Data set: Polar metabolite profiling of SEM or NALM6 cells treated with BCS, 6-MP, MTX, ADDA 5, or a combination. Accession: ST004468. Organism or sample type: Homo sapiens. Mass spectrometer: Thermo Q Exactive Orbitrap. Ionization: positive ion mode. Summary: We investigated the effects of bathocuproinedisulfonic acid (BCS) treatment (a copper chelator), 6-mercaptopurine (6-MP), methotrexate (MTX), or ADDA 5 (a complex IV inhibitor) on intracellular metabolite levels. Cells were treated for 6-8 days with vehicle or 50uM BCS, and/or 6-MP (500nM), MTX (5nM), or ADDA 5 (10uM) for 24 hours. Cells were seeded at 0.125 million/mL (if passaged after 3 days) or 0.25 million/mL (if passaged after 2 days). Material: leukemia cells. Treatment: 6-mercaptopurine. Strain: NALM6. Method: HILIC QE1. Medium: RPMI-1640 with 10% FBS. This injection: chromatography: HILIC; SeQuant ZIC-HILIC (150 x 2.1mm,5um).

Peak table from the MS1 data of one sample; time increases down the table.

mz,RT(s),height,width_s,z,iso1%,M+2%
442.036,910,3.3e4,13,-,-,-
130.159,910,3.3e4,21,-,-,-
456.937,912,3.3e5,23,1,16,-
434.956,912,9.6e4,20,-,-,-
450.929,912,5.9e4,18,-,-,-
472.911,912,4.3e4,20,-,-,-
397.202,912,4.2e4,16,-,-,-
442.363,912,3.3e4,18,-,-,-
121.028,912,3.2e4,11,-,-,-
124.050,914,4.9e4,31,-,-,-
96.044,915,4.8e4,15,-,-,-
99.079,917,7.5e5,11,-,-,-
100.063,917,4.8e5,8,-,-,-
387.165,917,4.5e4,20,-,-,-
124.077,917,4.3e4,11,-,-,-
322.031,917,3.7e4,11,-,-,-
225.196,917,3.6e4,26,-,-,-
245.194,917,3.6e4,26,-,-,-
140.107,917,3.5e4,21,-,-,-
158.081,917,3.5e4,51,-,-,-
132.065,917,3.4e4,13,-,-,-
124.083,919,1.5e5,10,-,-,-
124.092,919,1.4e5,23,-,-,-
462.361,919,4.6e4,65,-,-,-
176.081,922,3.7e4,21,-,-,-
102.068,925,4.4e4,20,-,-,-
213.123,925,3.4e4,26,-,-,-
180.109,927,4.4e4,106,-,-,-
416.001,927,3.5e4,7,-,-,-
249.108,927,3.3e4,15,-,-,-
100.063,928,3.9e5,7,-,-,-
85.039,928,1.8e5,7,-,-,-
621.442,930,6.2e4,28,-,-,-
165.067,930,5.4e4,93,-,-,-
621.567,930,5.0e4,16,-,-,-
208.045,930,3.2e4,47,-,-,-
124.094,933,6.1e4,16,-,-,-
473.264,933,3.6e4,24,-,-,-
113.034,933,3.5e4,54,-,-,-
124.093,935,8.9e4,34,-,-,-
378.968,935,3.7e4,39,-,-,-
749.992,937,1.1e5,29,1,35,24
237.169,937,4.2e4,126,-,-,-
204.170,937,4.2e4,11,-,-,-
118.050,937,3.3e4,21,-,-,-
116.045,938,4.1e4,47,-,-,-
117.138,938,3.5e4,18,-,-,-
127.086,938,3.2e4,21,-,-,-
709.934,940,6.5e4,15,-,-,-
142.948,940,4.2e4,38,-,-,-
132.065,941,3.7e4,28,-,-,-
97.076,943,3.6e4,25,-,-,-
295.211,943,3.5e4,36,-,-,-
85.039,945,1.1e5,7,-,-,-
245.072,945,3.8e4,25,-,-,-
416.001,945,3.7e4,15,-,-,-
207.097,946,1.9e5,44,-,-,-
114.066,946,1.2e5,10,-,-,-
164.930,946,4.8e4,85,-,-,-
419.113,946,4.6e4,49,-,-,-
118.090,946,4.2e4,25,-,-,-
122.060,946,4.0e4,25,-,-,-
140.045,946,3.6e4,11,-,-,-
272.185,946,3.5e4,8,-,-,-
244.088,946,3.4e4,33,-,-,-
171.040,946,3.3e4,11,-,-,-
189.087,948,9.2e4,46,-,-,-
109.101,948,4.3e4,74,-,-,-
123.091,948,4.0e4,119,-,-,-
199.169,948,3.9e4,18,-,-,-
315.970,948,3.8e4,25,-,-,-
192.076,948,3.7e4,20,-,-,-
208.169,948,3.2e4,18,-,-,-
145.108,950,3.9e4,47,-,-,-
314.195,950,3.6e4,18,-,-,-
215.223,950,3.2e4,20,-,-,-
87.091,951,4.0e4,15,-,-,-
442.036,951,3.8e4,52,-,-,-
100.039,951,3.7e4,44,-,-,-
88.021,951,3.4e4,34,-,-,-
322.031,951,3.3e4,26,-,-,-
190.034,953,3.4e4,56,-,-,-
798.997,955,6.5e5,33,1,38,20
803.953,955,1.1e5,29,1,35,-
117.138,956,3.5e4,13,-,-,-
236.123,963,1.1e5,41,-,-,-
239.027,963,4.3e4,39,-,-,-
199.169,963,3.5e4,11,-,-,-
376.005,963,3.4e4,18,-,-,-
206.113,964,6.1e4,49,-,-,-
230.065,964,3.9e4,83,-,-,-
137.050,966,3.7e4,56,-,-,-
153.102,966,3.3e4,31,-,-,-
178.061,966,3.2e4,15,-,-,-
710.220,968,9.1e4,18,-,-,-
709.934,969,6.0e4,25,-,-,-
165.067,969,4.3e4,34,-,-,-
378.968,969,3.6e4,10,-,-,-
219.097,971,4.7e4,47,-,-,-
710.077,973,8.1e4,49,-,-,-
118.090,973,3.9e4,15,-,-,-
166.086,973,3.7e4,106,-,-,-
142.948,973,3.6e4,41,-,-,-
237.107,974,8.2e4,54,-,-,-
484.253,974,5.2e4,62,-,-,-
180.174,974,3.8e4,20,-,-,-
182.009,974,3.2e4,13,-,-,-
137.050,979,4.6e4,8,-,-,-
324.216,979,3.9e4,13,-,-,-
451.010,979,3.8e4,15,-,-,-
112.087,981,4.6e4,47,-,-,-
76.059,981,4.1e4,7,-,-,-
179.092,981,3.8e4,16,-,-,-
99.055,981,3.6e4,33,-,-,-
173.136,981,3.5e4,7,-,-,-
100.039,982,3.6e4,7,-,-,-
165.067,984,5.0e4,18,-,-,-
157.028,984,4.0e4,7,-,-,-
315.970,986,4.6e4,33,-,-,-
88.021,986,3.3e4,15,-,-,-
231.097,987,4.3e4,59,-,-,-
124.082,989,8.4e4,23,-,-,-
166.013,989,3.5e4,11,-,-,-
119.081,991,2.0e5,48,-,-,-
165.067,991,5.1e4,23,-,-,-
158.081,991,5.0e4,52,-,-,-
122.060,991,4.2e4,25,-,-,-
143.045,991,3.8e4,33,-,-,-
169.085,991,3.5e4,13,-,-,-
174.087,994,4.7e4,97,-,-,-
118.090,994,4.4e4,15,-,-,-
299.073,994,4.3e4,18,-,-,-
135.055,994,4.2e4,114,-,-,-
376.005,994,4.0e4,16,-,-,-
220.133,994,3.7e4,21,-,-,-
244.932,994,3.5e4,26,-,-,-
227.211,994,3.3e4,13,-,-,-
124.083,995,8.1e4,26,-,-,-
442.036,995,5.5e4,18,-,-,-
115.086,995,4.9e4,38,-,-,-
468.240,995,4.7e4,21,-,-,-
215.139,995,4.4e4,69,-,-,-
233.084,995,4.4e4,41,-,-,-
219.174,995,4.1e4,18,-,-,-
213.123,995,3.9e4,10,-,-,-
186.112,995,3.9e4,64,-,-,-
121.028,995,3.5e4,15,-,-,-
199.169,995,3.3e4,18,-,-,-
70.065,995,3.2e4,21,-,-,-
124.091,997,7.6e4,49,-,-,-
99.079,999,5.3e5,20,-,-,-
421.000,999,2.5e5,16,-,-,-
100.063,999,1.8e5,20,-,-,-
85.039,999,1.0e5,20,-,-,-
425.955,999,7.7e4,18,-,-,-
445.011,999,5.8e4,15,-,-,-
378.900,999,4.4e4,10,-,-,-
277.179,999,4.3e4,31,-,-,-
248.196,999,3.5e4,20,-,-,-
244.088,1000,3.6e4,15,-,-,-
132.065,1004,4.2e4,7,-,-,-
307.266,1004,4.1e4,48,-,-,-
225.196,1005,4.6e4,21,-,-,-
168.029,1005,4.4e4,15,-,-,-
153.091,1005,4.1e4,46,-,-,-
130.097,1007,3.3e4,18,-,-,-
173.136,1009,4.2e4,26,-,-,-
234.917,1009,3.9e4,26,-,-,-
193.122,1009,3.7e4,15,-,-,-
712.218,1010,5.7e4,28,-,-,-
199.169,1010,4.2e4,21,-,-,-
252.144,1010,3.5e4,11,-,-,-
208.045,1010,3.3e4,15,-,-,-
205.060,1010,3.3e4,15,-,-,-
177.087,1012,4.3e5,36,-,-,-
176.103,1012,3.5e5,48,-,-,-
396.162,1012,4.5e4,56,-,-,-
338.034,1012,4.2e4,59,-,-,-
122.006,1012,4.2e4,16,-,-,-
329.112,1012,3.5e4,13,-,-,-
256.226,1012,3.4e4,13,-,-,-
299.073,1013,4.7e4,34,-,-,-
89.079,1013,3.6e4,20,-,-,-
166.013,1013,3.3e4,16,-,-,-
221.055,1015,4.1e4,28,-,-,-
118.090,1015,4.1e4,23,-,-,-
96.044,1015,3.9e4,13,-,-,-
123.091,1015,3.9e4,31,-,-,-
163.079,1015,3.7e4,36,-,-,-
183.101,1015,3.5e4,10,-,-,-
710.219,1017,9.8e4,36,-,-,-
183.149,1020,4.1e4,34,-,-,-
272.185,1020,3.9e4,15,-,-,-
430.242,1020,3.7e4,16,-,-,-
314.195,1022,4.0e4,13,-,-,-
165.067,1023,6.1e4,7,-,-,-
172.060,1023,4.5e4,69,-,-,-
222.112,1023,4.0e4,49,-,-,-
146.081,1023,3.7e4,15,-,-,-
322.909,1025,4.0e4,23,-,-,-
137.096,1025,3.6e4,57,-,-,-
210.185,1025,3.3e4,25,-,-,-
231.097,1027,4.9e4,10,-,-,-
169.085,1027,4.6e4,30,-,-,-
121.028,1027,3.8e4,25,-,-,-
399.346,1028,4.5e4,95,-,-,-
152.056,1028,3.9e4,90,-,-,-
209.063,1028,3.5e4,25,-,-,-
304.899,1028,3.5e4,13,-,-,-
204.065,1028,3.3e4,18,-,-,-
428.274,1032,4.3e4,33,-,-,-
326.105,1032,4.3e4,57,-,-,-
188.091,1032,4.3e4,49,-,-,-
113.034,1032,4.0e4,31,-,-,-
142.948,1032,4.0e4,16,-,-,-
72.044,1032,3.6e4,15,-,-,-
222.148,1033,4.6e4,16,-,-,-
415.388,1033,4.1e4,41,-,-,-
252.143,1036,3.4e4,10,-,-,-
81.045,1038,5.4e4,29,-,-,-
272.185,1038,3.4e4,10,-,-,-
125.090,1040,4.3e5,10,-,-,-
160.133,1043,3.3e4,10,-,-,-
